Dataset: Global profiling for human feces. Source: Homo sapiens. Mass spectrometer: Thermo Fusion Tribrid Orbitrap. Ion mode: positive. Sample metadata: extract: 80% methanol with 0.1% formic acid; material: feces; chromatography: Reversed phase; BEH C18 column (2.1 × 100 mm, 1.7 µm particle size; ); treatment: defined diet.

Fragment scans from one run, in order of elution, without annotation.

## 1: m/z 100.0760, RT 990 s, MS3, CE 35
100.0760 (100), 56.0499 (37), 63.0703 (19)

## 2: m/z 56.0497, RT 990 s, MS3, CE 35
53.4021 (100), 50.3440 (97), 51.0957 (90), 51.0888 (81)

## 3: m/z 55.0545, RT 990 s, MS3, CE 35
53.3124 (100)

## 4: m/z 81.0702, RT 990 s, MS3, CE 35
54.6269 (100), 77.5897 (94)

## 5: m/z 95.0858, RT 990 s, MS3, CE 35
55.0555 (100), 53.6775 (83), 68.2645 (82)

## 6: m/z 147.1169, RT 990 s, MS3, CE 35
105.0697 (100), 109.2486 (89), 83.3889 (84)

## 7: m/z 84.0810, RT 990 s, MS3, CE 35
59.0988 (100), 81.8628 (98), 69.0853 (95), 57.9328 (88), 79.6509 (88), 76.2037 (87), 51.5583 (86), 79.9360 (84), 52.2393 (79), 54.3085 (77), 63.2696 (75), 70.5875 (75), 51.0050 (73)

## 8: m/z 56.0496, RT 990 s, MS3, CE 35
50.7422 (100), 51.4025 (99), 52.9847 (89), 53.8798 (81)

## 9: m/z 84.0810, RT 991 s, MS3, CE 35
84.0810 (100), 56.0498 (51), 55.0546 (7)

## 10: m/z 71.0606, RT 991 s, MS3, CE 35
71.0608 (100), 56.0373 (27), 55.0296 (27), 50.9771 (24)

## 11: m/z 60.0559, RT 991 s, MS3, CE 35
51.5368 (100), 52.1091 (92), 58.3773 (92), 55.9620 (83), 53.0516 (83), 56.1116 (82), 53.7715 (76), 55.1421 (70), 53.8407 (70)

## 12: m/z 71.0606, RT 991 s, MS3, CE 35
71.0611 (100), 55.0295 (52)

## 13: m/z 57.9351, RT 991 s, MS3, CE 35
57.9350 (100), 56.8531 (42)

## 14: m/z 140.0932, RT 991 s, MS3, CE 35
70.6039 (100), 85.3486 (92), 137.1249 (91)

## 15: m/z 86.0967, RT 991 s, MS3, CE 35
53.3189 (100)

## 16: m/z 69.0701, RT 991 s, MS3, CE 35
65.2310 (100), 52.4287 (100)

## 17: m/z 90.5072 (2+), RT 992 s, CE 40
57.9351 (100), 115.9644 (74), 72.0811 (53), 116.9723 (40), 178.2782 (30), 133.9749 (23), 97.0102 (21), 56.9651 (13), 122.4939 (11), 87.5771 (11), 85.3892 (11), 57.3614 (11), 172.5944 (10), 122.7978 (10), 56.1751 (10), 59.2913 (9)

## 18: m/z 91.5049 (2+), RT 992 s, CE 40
178.2791 (100), 59.9306 (87), 117.9598 (55), 133.6635 (27), 65.0445 (24), 62.8853 (24), 58.8853 (21)

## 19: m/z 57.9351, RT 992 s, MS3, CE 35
56.3170 (100), 56.2588 (87)

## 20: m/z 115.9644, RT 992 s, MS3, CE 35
57.9353 (100), 78.2545 (92), 102.0223 (90), 55.8660 (90)

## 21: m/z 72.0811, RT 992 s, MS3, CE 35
68.6544 (100)

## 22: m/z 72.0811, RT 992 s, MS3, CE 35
72.0804 (100), 57.0579 (58), 54.4957 (48), 50.8959 (46), 70.0655 (44), 63.2718 (41)

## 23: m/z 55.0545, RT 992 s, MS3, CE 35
53.3751 (100), 50.2869 (94), 50.1196 (91), 51.3217 (84), 51.6223 (81), 55.0544 (79)

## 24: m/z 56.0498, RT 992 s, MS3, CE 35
50.3632 (100), 51.3686 (88), 52.6329 (85), 50.9947 (81)

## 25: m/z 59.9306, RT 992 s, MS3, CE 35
51.4807 (100), 53.3487 (99), 56.8967 (98), 57.0813 (91), 52.4265 (85), 50.5883 (85)

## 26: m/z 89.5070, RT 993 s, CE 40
72.0812 (100), 72.9375 (99), 71.9405 (64)

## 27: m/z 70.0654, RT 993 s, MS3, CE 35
70.0654 (100), 51.7300 (8), 62.6560 (7)

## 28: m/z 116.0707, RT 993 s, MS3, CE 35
81.9519 (100), 69.7147 (98), 64.5387 (96), 68.9256 (94), 101.2094 (94), 55.0941 (93), 60.5939 (89), 78.4536 (88), 79.3229 (87), 51.4916 (86), 52.8148 (84), 93.3727 (81), 60.9987 (77), 73.1511 (77), 57.7331 (76), 53.4114 (76), 70.7490 (75), 50.4120 (75), 114.4452 (74), 81.0189 (72), 75.0943 (72)

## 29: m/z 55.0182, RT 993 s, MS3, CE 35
53.1395 (100), 51.2626 (92), 50.6841 (88)

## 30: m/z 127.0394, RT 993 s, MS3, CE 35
127.0398 (100), 76.6127 (29), 95.7049 (26)

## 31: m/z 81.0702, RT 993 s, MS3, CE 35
71.8212 (100), 56.3218 (95), 74.3694 (94), 75.8798 (92), 50.2680 (91), 62.1108 (90), 74.4293 (87), 63.5880 (87), 54.3016 (84), 68.3640 (83), 79.3294 (82), 64.3694 (81), 62.2879 (79), 68.0027 (74)

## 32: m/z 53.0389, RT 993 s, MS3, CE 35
51.0230 (100)

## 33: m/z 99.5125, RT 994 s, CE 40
75.6637 (100), 68.0032 (95), 60.7623 (92), 80.2102 (91), 65.2604 (90)

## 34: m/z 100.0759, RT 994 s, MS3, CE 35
100.0763 (100), 56.0496 (39), 60.4514 (33), 62.1404 (33), 67.3810 (31)

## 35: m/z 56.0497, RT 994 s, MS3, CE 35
54.1686 (100), 53.8747 (95), 54.2734 (85), 50.5882 (85), 53.6004 (79)

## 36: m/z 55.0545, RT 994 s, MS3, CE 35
50.6801 (100), 51.9437 (86), 50.6850 (85), 51.7291 (82)

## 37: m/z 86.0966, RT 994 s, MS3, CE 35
65.3139 (100), 51.1502 (99), 73.4263 (98), 59.4494 (91), 76.5109 (89), 52.2438 (87), 61.3934 (79), 50.6242 (78), 69.2446 (76), 69.7668 (74)

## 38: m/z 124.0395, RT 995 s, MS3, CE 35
124.0395 (100), 80.0496 (48), 78.0337 (19), 83.0603 (16), 96.0441 (13), 85.7329 (12), 50.7431 (11), 71.3476 (11), 91.8056 (10), 108.6068 (10)

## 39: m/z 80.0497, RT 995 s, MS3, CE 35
80.0497 (100), 53.0390 (19), 71.1262 (5)

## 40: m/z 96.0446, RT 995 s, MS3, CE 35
96.0445 (100), 78.0342 (27), 68.0504 (18), 68.5220 (11)

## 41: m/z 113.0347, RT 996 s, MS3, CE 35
54.3890 (100), 86.5316 (99), 81.3095 (99), 82.6154 (93), 76.4590 (92), 97.8527 (91), 69.9183 (91), 62.1371 (89), 71.1376 (89), 67.0353 (88), 78.9880 (88), 63.3833 (88), 63.2879 (86), 69.2414 (85), 71.4624 (85), 65.5577 (84), 57.0378 (84), 52.8980 (83), 67.5559 (83), 110.9255 (82), 56.2915 (82), 66.2298 (82)

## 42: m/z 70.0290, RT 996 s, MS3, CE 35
54.0556 (100), 62.4664 (85), 57.2116 (83), 52.3249 (83), 52.3195 (82), 68.2840 (80), 62.8364 (80), 62.0282 (75), 60.8199 (70), 61.8628 (69), 62.7669 (69), 64.0893 (69), 50.5759 (68), 68.1392 (68), 61.5815 (64), 51.8716 (62), 60.6916 (62), 64.2999 (59)

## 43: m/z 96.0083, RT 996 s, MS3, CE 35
56.8817 (100)

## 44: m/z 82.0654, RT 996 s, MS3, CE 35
56.6645 (100), 72.8340 (100), 61.5501 (99), 55.0545 (98), 82.0654 (97), 54.4730 (96), 63.9251 (95), 52.4530 (94), 68.4862 (91), 71.4014 (90), 56.6432 (89), 58.6049 (88), 79.0415 (87), 65.7645 (86), 78.9219 (86), 63.3083 (83), 66.8555 (83), 71.3747 (83), 61.7655 (82), 56.7520 (80), 72.9900 (78)

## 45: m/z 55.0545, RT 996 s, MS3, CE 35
51.4957 (100), 50.3714 (98), 50.3574 (85), 53.0034 (84), 52.1625 (76)

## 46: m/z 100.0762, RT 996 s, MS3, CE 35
57.9083 (100), 55.8667 (94)

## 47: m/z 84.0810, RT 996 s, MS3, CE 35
84.0811 (100), 56.0497 (59), 55.0546 (11), 82.0656 (6)

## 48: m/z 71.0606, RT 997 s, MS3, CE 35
71.0607 (100), 56.0371 (56), 52.8582 (31), 60.7661 (30), 65.0650 (27)

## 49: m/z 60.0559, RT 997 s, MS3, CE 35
52.4609 (100), 54.0908 (90), 57.9830 (84), 53.0506 (78)

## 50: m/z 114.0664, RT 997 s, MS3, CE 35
55.4917 (100), 102.3210 (72), 70.6663 (70), 89.5346 (68), 90.5713 (68), 59.9986 (67), 83.7756 (67), 64.3914 (64), 50.3849 (64), 74.4356 (62), 57.6247 (62), 55.6389 (61), 100.6678 (61), 50.3092 (61), 91.0269 (60), 74.1236 (60), 76.6680 (58), 88.3443 (58), 66.9286 (53)

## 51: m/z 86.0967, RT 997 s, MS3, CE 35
86.0968 (100), 84.2308 (22), 52.6158 (21), 83.6952 (21), 80.3573 (21), 84.1838 (21), 73.8925 (21), 62.5179 (20), 60.0611 (20), 58.6996 (20), 76.2690 (19), 61.7258 (19), 52.9312 (19), 52.0903 (19), 75.1499 (19), 56.0817 (18), 61.7186 (18)

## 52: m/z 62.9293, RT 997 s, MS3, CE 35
62.9293 (100), 54.0599 (75), 57.0548 (74)

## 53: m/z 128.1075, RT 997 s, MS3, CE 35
62.9593 (100), 57.4137 (86)

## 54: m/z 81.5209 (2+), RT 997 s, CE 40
56.9650 (100), 58.5049 (45), 53.0389 (34), 67.5104 (24), 79.0547 (23), 54.0720 (15), 59.7708 (13), 60.7349 (13), 50.3953 (13), 147.3519 (13), 126.9946 (13)

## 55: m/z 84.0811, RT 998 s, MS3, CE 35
52.1725 (100), 66.6902 (90), 63.9949 (89), 58.1038 (87), 50.9189 (85), 81.7980 (84), 59.7397 (84), 52.6451 (84), 54.0837 (83), 71.3243 (81), 50.5882 (80), 74.9094 (78), 73.7143 (77), 70.9520 (75), 70.0907 (74), 67.8130 (72), 59.8251 (71), 58.5178 (69), 60.4588 (66)

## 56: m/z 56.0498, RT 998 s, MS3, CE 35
53.9272 (100)

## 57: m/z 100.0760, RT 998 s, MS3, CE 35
100.0761 (100), 56.0498 (39), 64.6536 (22)

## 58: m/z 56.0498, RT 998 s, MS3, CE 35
56.0503 (100), 54.1973 (92), 51.8795 (91), 52.8933 (90)

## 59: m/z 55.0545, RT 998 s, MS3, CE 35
50.3902 (100)

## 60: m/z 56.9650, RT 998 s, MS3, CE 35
56.9655 (100), 50.2019 (89), 54.7094 (86)

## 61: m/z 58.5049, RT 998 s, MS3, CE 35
54.6224 (100), 52.4541 (97), 53.9058 (90), 56.9332 (86), 54.4601 (77)

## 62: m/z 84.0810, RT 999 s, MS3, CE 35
84.0811 (100), 56.0498 (65), 55.0548 (8), 82.0661 (6), 51.2659 (5), 66.5678 (4)

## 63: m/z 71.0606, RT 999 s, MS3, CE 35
71.0608 (100), 56.0372 (58), 55.0294 (42)
